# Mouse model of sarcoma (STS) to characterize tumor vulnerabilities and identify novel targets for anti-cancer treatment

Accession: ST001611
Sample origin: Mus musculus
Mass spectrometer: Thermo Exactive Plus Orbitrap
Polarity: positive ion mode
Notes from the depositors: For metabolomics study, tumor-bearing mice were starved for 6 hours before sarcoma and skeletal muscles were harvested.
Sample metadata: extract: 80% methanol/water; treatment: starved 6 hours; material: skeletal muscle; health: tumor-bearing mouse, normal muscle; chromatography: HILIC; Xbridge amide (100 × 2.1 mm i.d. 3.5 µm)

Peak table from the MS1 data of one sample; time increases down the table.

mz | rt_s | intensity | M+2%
170.033 | 533 | 2.4e5 | -
78.956 | 533 | 1.9e5 | -
222.030 | 533 | 1.3e5 | -
196.878 | 533 | 1.1e5 | -
233.079 | 533 | 4.7e4 | -
152.022 | 533 | 4.3e4 | -
247.177 | 533 | 3.5e4 | -
378.960 | 533 | 3.4e4 | -
162.900 | 534 | 3.2e5 | -
232.842 | 534 | 3.2e5 | -
207.989 | 534 | 2.4e5 | -
317.042 | 534 | 2.3e5 | -
252.919 | 534 | 1.5e5 | -
232.074 | 534 | 1.3e5 | -
279.086 | 534 | 1.2e5 | -
306.775 | 534 | 1.1e5 | -
176.894 | 534 | 9.6e4 | -
217.939 | 534 | 9.0e4 | -
179.982 | 534 | 7.3e4 | -
120.966 | 534 | 7.2e4 | -
246.005 | 534 | 7.1e4 | -
82.537 | 534 | 4.2e4 | -
412.765 | 535 | 3.7e5 | -
250.808 | 535 | 3.7e5 | -
316.786 | 535 | 2.4e5 | -
98.923 | 535 | 1.7e5 | -
414.763 | 535 | 1.3e5 | -
252.806 | 535 | 1.3e5 | -
276.907 | 535 | 1.1e5 | -
314.845 | 535 | 1.1e5 | -
112.896 | 535 | 6.1e4 | -
176.867 | 536 | 3.2e5 | -
176.883 | 536 | 2.8e5 | -
454.833 | 536 | 2.7e5 | -
706.695 | 536 | 2.7e5 | -
610.718 | 536 | 2.0e5 | -
572.761 | 536 | 1.7e5 | -
276.868 | 536 | 1.7e5 | -
310.829 | 536 | 1.7e5 | -
358.814 | 536 | 1.5e5 | -
179.877 | 536 | 1.3e5 | -
670.735 | 536 | 1.1e5 | -
456.831 | 536 | 1.1e5 | -
255.894 | 536 | 1.0e5 | -
176.863 | 536 | 7.8e4 | -
196.903 | 536 | 6.2e4 | -
556.766 | 536 | 5.6e4 | -
278.866 | 536 | 5.4e4 | -
583.280 | 536 | 5.0e4 | -
136.932 | 538 | 2.6e5 | -
650.787 | 538 | 2.2e5 | -
234.898 | 538 | 1.9e5 | -
317.924 | 538 | 1.7e5 | -
588.753 | 538 | 1.7e5 | -
390.859 | 538 | 1.6e5 | -
456.791 | 538 | 1.5e5 | -
74.084 | 538 | 9.9e4 | -
80.532 | 538 | 9.5e4 | -
554.809 | 538 | 9.5e4 | -
193.910 | 538 | 6.7e4 | -
458.790 | 538 | 6.6e4 | -
138.931 | 538 | 5.8e4 | -
786.205 | 538 | 5.4e4 | -
474.908 | 538 | 4.8e4 | -
96.929 | 538 | 3.2e4 | -
376.825 | 539 | 3.1e5 | -
136.958 | 539 | 1.4e5 | -
717.250 | 539 | 1.3e5 | -
884.681 | 539 | 1.3e5 | -
448.760 | 539 | 1.0e5 | -
850.696 | 539 | 9.7e4 | -
410.804 | 539 | 9.3e4 | -
808.668 | 539 | 4.9e4 | -
826.777 | 540 | 5.4e5 | 19
708.828 | 540 | 4.3e5 | -
710.788 | 540 | 4.1e5 | -
647.793 | 540 | 3.7e5 | -
474.803 | 540 | 3.6e5 | -
669.764 | 540 | 3.5e5 | -
813.726 | 540 | 2.9e5 | -
745.770 | 540 | 2.7e5 | -
408.806 | 540 | 2.5e5 | -
662.792 | 540 | 2.4e5 | -
712.786 | 540 | 2.4e5 | -
736.716 | 540 | 2.3e5 | -
182.889 | 540 | 2.2e5 | -
748.764 | 540 | 2.2e5 | 48
552.810 | 540 | 2.2e5 | -
710.827 | 540 | 2.2e5 | -
652.745 | 540 | 2.1e5 | -
638.738 | 540 | 2.1e5 | -
598.804 | 540 | 2.1e5 | -
794.757 | 540 | 2.0e5 | -
806.806 | 540 | 2.0e5 | -
786.702 | 540 | 1.9e5 | -
735.716 | 540 | 1.9e5 | -
597.804 | 540 | 1.9e5 | -
77.926 | 540 | 1.8e5 | -
564.815 | 540 | 1.7e5 | -
846.741 | 540 | 1.7e5 | -
236.903 | 540 | 1.7e5 | -
136.923 | 540 | 1.6e5 | -
843.747 | 540 | 1.6e5 | -
810.762 | 540 | 1.5e5 | -
835.691 | 540 | 1.5e5 | -
619.272 | 540 | 1.5e5 | -
784.706 | 540 | 1.4e5 | -
848.698 | 540 | 1.4e5 | -
618.274 | 540 | 1.3e5 | -
506.783 | 540 | 1.3e5 | -
808.803 | 540 | 1.2e5 | -
766.238 | 540 | 1.2e5 | -
815.227 | 540 | 1.1e5 | -
566.814 | 540 | 1.1e5 | -
892.737 | 540 | 1.0e5 | -
686.836 | 540 | 1.0e5 | -
614.849 | 540 | 9.9e4 | -
322.875 | 540 | 9.7e4 | -
880.741 | 540 | 9.5e4 | -
647.294 | 540 | 9.3e4 | -
765.239 | 540 | 9.3e4 | -
121.916 | 540 | 9.3e4 | -
800.714 | 540 | 9.2e4 | -
136.955 | 540 | 9.1e4 | -
814.228 | 540 | 8.6e4 | -
882.740 | 540 | 7.4e4 | -
737.218 | 540 | 7.4e4 | -
393.911 | 540 | 6.9e4 | -
180.878 | 540 | 6.7e4 | -
156.705 | 540 | 6.6e4 | -
429.241 | 540 | 6.1e4 | -
845.743 | 540 | 4.7e4 | -
219.893 | 540 | 4.4e4 | -
762.767 | 540 | 4.4e4 | -
85.192 | 540 | 4.1e4 | -
368.862 | 540 | 3.8e4 | -
166.951 | 540 | 3.5e4 | -
696.781 | 541 | 5.1e5 | -
866.714 | 541 | 4.9e5 | 23
618.772 | 541 | 4.9e5 | 19
416.856 | 541 | 4.8e5 | -
86.909 | 541 | 4.2e5 | -
695.781 | 541 | 3.8e5 | -
715.749 | 541 | 3.7e5 | -
865.716 | 541 | 3.2e5 | -
83.222 | 541 | 3.2e5 | -
294.880 | 541 | 2.7e5 | -
744.770 | 541 | 2.5e5 | -
222.900 | 541 | 2.1e5 | -
687.728 | 541 | 2.0e5 | -
378.843 | 541 | 1.8e5 | -
697.282 | 541 | 1.7e5 | -
834.692 | 541 | 1.7e5 | -
808.764 | 541 | 1.6e5 | -
236.906 | 541 | 1.5e5 | -
138.933 | 541 | 1.4e5 | -
716.251 | 541 | 1.4e5 | -
616.807 | 541 | 1.3e5 | -
882.682 | 541 | 1.3e5 | -
793.758 | 541 | 1.2e5 | -
588.861 | 541 | 1.2e5 | -
664.789 | 541 | 1.2e5 | -
752.719 | 541 | 1.2e5 | -
746.271 | 541 | 1.0e5 | -
380.840 | 541 | 1.0e5 | -
848.738 | 541 | 1.0e5 | -
554.768 | 541 | 9.4e4 | -
132.211 | 541 | 8.7e4 | -
628.749 | 541 | 7.3e4 | -
574.797 | 541 | 7.1e4 | -
176.953 | 541 | 2.6e4 | -
617.772 | 542 | 4.7e5 | -
767.741 | 542 | 4.6e5 | -
291.887 | 542 | 4.1e5 | -
388.861 | 542 | 4.0e5 | -
646.793 | 542 | 3.5e5 | -
815.725 | 542 | 3.4e5 | -
804.673 | 542 | 3.3e5 | 94
686.788 | 542 | 3.3e5 | -
814.726 | 542 | 3.1e5 | -
624.750 | 542 | 2.9e5 | -
588.811 | 542 | 2.0e5 | -
418.854 | 542 | 1.9e5 | -
80.533 | 542 | 1.7e5 | -
688.726 | 542 | 1.7e5 | -
686.728 | 542 | 1.6e5 | -
696.283 | 542 | 1.5e5 | -
652.786 | 542 | 1.5e5 | -
124.923 | 542 | 1.5e5 | -
604.760 | 542 | 1.4e5 | -
833.695 | 542 | 1.4e5 | -
293.886 | 542 | 1.3e5 | -
334.914 | 542 | 1.3e5 | -
883.681 | 542 | 1.3e5 | -
760.769 | 542 | 1.3e5 | -
654.743 | 542 | 1.3e5 | -
667.263 | 542 | 1.2e5 | -
84.970 | 542 | 1.2e5 | -
702.737 | 542 | 1.1e5 | -
346.910 | 542 | 1.1e5 | -
83.722 | 542 | 1.1e5 | -
140.943 | 542 | 1.0e5 | -
539.764 | 542 | 1.0e5 | -
816.226 | 542 | 9.6e4 | -
782.765 | 542 | 9.1e4 | -
648.293 | 542 | 8.4e4 | -
842.747 | 542 | 7.9e4 | -
518.830 | 542 | 7.7e4 | -
210.863 | 542 | 7.4e4 | -
317.869 | 542 | 7.4e4 | -
184.886 | 542 | 7.1e4 | -
107.717 | 542 | 6.6e4 | -
91.419 | 542 | 5.2e4 | -
333.096 | 542 | 3.7e4 | -
758.728 | 542 | 3.4e4 | -
392.907 | 543 | 4.6e5 | -
572.781 | 543 | 3.1e5 | -
589.750 | 543 | 2.7e5 | -
490.834 | 543 | 2.1e5 | -
722.727 | 543 | 2.0e5 | -
626.750 | 543 | 2.0e5 | -
637.740 | 543 | 1.9e5 | -
708.696 | 543 | 1.9e5 | -
490.884 | 543 | 1.9e5 | -
750.721 | 543 | 1.7e5 | -
176.865 | 543 | 1.6e5 | -
724.726 | 543 | 1.6e5 | -
668.262 | 543 | 1.4e5 | -
639.736 | 543 | 1.3e5 | -
280.866 | 543 | 1.1e5 | -
891.737 | 543 | 9.3e4 | -
332.856 | 543 | 9.1e4 | -
82.537 | 543 | 9.0e4 | -
312.828 | 543 | 8.2e4 | -
534.825 | 543 | 7.6e4 | -
572.882 | 543 | 7.5e4 | -
248.933 | 543 | 6.9e4 | -
864.215 | 543 | 4.0e4 | -
589.254 | 543 | 3.6e4 | -
649.791 | 543 | 3.4e4 | -
136.948 | 546 | 3.8e5 | -
336.872 | 546 | 2.4e5 | -
785.704 | 546 | 2.0e5 | -
768.711 | 546 | 1.4e5 | -
136.951 | 546 | 1.2e5 | -
540.762 | 546 | 9.2e4 | -
350.783 | 546 | 8.8e4 | -
658.706 | 546 | 8.0e4 | -
282.863 | 546 | 7.3e4 | -
234.958 | 546 | 7.2e4 | -
94.926 | 546 | 6.9e4 | -
855.657 | 546 | 6.3e4 | -
854.660 | 546 | 6.2e4 | -
614.788 | 546 | 6.1e4 | -
222.824 | 546 | 5.6e4 | -
472.786 | 547 | 5.4e5 | -
374.810 | 547 | 3.8e5 | -
608.720 | 547 | 3.4e5 | -
570.763 | 547 | 3.1e5 | -
630.782 | 547 | 3.1e5 | -
138.920 | 547 | 3.0e5 | -
276.851 | 547 | 2.6e5 | -
430.795 | 547 | 2.4e5 | -
632.781 | 547 | 2.2e5 | -
474.784 | 547 | 2.2e5 | -
446.762 | 547 | 2.2e5 | -
348.785 | 547 | 1.9e5 | -
376.929 | 547 | 1.7e5 | -
528.772 | 547 | 1.4e5 | -
376.807 | 547 | 1.4e5 | -
394.905 | 547 | 1.2e5 | -
336.853 | 547 | 8.5e4 | -
296.928 | 547 | 7.1e4 | -
738.713 | 547 | 6.4e4 | -
432.792 | 547 | 5.7e4 | -
544.739 | 547 | 5.6e4 | -
657.707 | 547 | 5.3e4 | -
658.773 | 547 | 4.7e4 | -
526.774 | 548 | 2.2e5 | -
534.806 | 548 | 7.7e4 | -
334.816 | 548 | 6.5e4 | -
378.927 | 548 | 5.8e4 | -
634.762 | 548 | 5.4e4 | -
196.944 | 548 | 4.9e4 | -
755.684 | 548 | 4.0e4 | -
360.813 | 548 | 3.5e4 | -
176.868 | 549 | 4.0e5 | -
214.850 | 549 | 3.5e5 | -
176.869 | 549 | 3.0e5 | -
532.807 | 549 | 1.7e5 | -
512.740 | 549 | 9.2e4 | -
252.806 | 549 | 9.2e4 | -
404.751 | 549 | 5.2e4 | -
352.893 | 549 | 5.2e4 | -
756.682 | 549 | 5.1e4 | -
757.679 | 549 | 4.4e4 | -
136.963 | 549 | 4.1e4 | -
265.070 | 549 | 3.1e4 | -
257.893 | 549 | 3.0e4 | -
178.880 | 550 | 3.0e5 | -
278.952 | 550 | 2.3e5 | 33
510.743 | 550 | 1.6e5 | -
350.896 | 550 | 1.6e5 | -
414.763 | 550 | 1.6e5 | -
668.737 | 550 | 1.3e5 | -
632.760 | 550 | 1.2e5 | -
474.765 | 550 | 1.1e5 | -
172.907 | 550 | 8.4e4 | -
572.742 | 550 | 8.4e4 | -
98.926 | 550 | 8.4e4 | -
566.709 | 550 | 6.7e4 | -
176.888 | 550 | 5.9e4 | -
476.764 | 550 | 5.2e4 | -
574.741 | 550 | 5.2e4 | -
634.740 | 550 | 4.2e4 | -
534.786 | 550 | 3.8e4 | -
102.066 | 550 | 3.6e4 | -
296.145 | 550 | 3.5e4 | -
476.782 | 550 | 2.7e4 | -
140.878 | 550 | 2.5e4 | -
221.020 | 550 | 2.4e4 | -
412.765 | 551 | 4.3e5 | -
316.786 | 551 | 2.9e5 | -
276.832 | 551 | 2.1e5 | -
252.919 | 551 | 1.7e5 | -
232.074 | 551 | 1.2e5 | -
306.775 | 551 | 1.2e5 | -
317.042 | 551 | 9.3e4 | -
176.894 | 551 | 8.7e4 | -
236.941 | 551 | 7.1e4 | -
378.786 | 551 | 6.3e4 | -
388.720 | 551 | 5.0e4 | -
416.915 | 551 | 4.7e4 | -
550.678 | 551 | 4.5e4 | -
473.791 | 551 | 4.3e4 | -
416.742 | 551 | 4.3e4 | -
336.915 | 551 | 3.9e4 | -
574.721 | 551 | 3.9e4 | -
176.798 | 551 | 3.6e4 | -
468.731 | 551 | 3.6e4 | -
303.026 | 551 | 3.5e4 | -
244.911 | 551 | 3.3e4 | -
427.944 | 551 | 3.2e4 | -
351.100 | 551 | 2.4e4 | -
232.842 | 553 | 4.1e5 | -
124.025 | 553 | 2.7e5 | -
231.989 | 553 | 2.0e5 | -
370.754 | 553 | 1.7e5 | -
207.989 | 553 | 1.6e5 | -
376.789 | 553 | 1.3e5 | -
234.840 | 553 | 1.2e5 | -
236.888 | 553 | 9.2e4 | -
414.745 | 553 | 8.8e4 | -
110.071 | 553 | 8.2e4 | -
329.966 | 553 | 7.8e4 | -
415.019 | 553 | 7.6e4 | -
196.953 | 553 | 7.4e4 | -
246.005 | 553 | 7.4e4 | -
194.033 | 553 | 6.8e4 | -
278.830 | 553 | 6.5e4 | -
372.752 | 553 | 6.4e4 | -
294.062 | 553 | 6.1e4 | -
201.934 | 553 | 5.6e4 | -
118.069 | 553 | 4.8e4 | -
203.983 | 553 | 4.7e4 | -
454.871 | 553 | 4.5e4 | -
318.784 | 553 | 4.3e4 | -
378.959 | 553 | 3.9e4 | -
512.723 | 553 | 3.8e4 | -
233.987 | 553 | 2.7e4 | -
142.035 | 554 | 3.2e5 | 16
156.077 | 554 | 3.0e5 | -
158.013 | 554 | 1.7e5 | -
241.130 | 554 | 1.4e5 | -
358.854 | 554 | 1.1e5 | -
218.150 | 554 | 1.0e5 | -
184.074 | 554 | 7.3e4 | -
98.984 | 554 | 6.6e4 | -
126.103 | 554 | 5.9e4 | -
428.037 | 554 | 5.8e4 | -
233.079 | 554 | 5.4e4 | -
274.105 | 554 | 5.4e4 | -
227.114 | 554 | 5.3e4 | -
222.030 | 554 | 5.3e4 | -
322.993 | 554 | 5.3e4 | -
181.029 | 554 | 5.3e4 | -
142.027 | 554 | 4.8e4 | -
179.982 | 554 | 4.8e4 | -
128.071 | 554 | 4.1e4 | -
170.093 | 554 | 4.0e4 | -
246.170 | 554 | 3.9e4 | -
429.241 | 554 | 3.7e4 | -
74.071 | 554 | 3.5e4 | -
387.011 | 554 | 3.2e4 | -
313.144 | 554 | 3.1e4 | -
91.054 | 554 | 2.9e4 | -
194.877 | 554 | 2.9e4 | -
196.878 | 555 | 4.9e5 | -
356.856 | 555 | 4.1e5 | -
298.814 | 555 | 4.0e5 | -
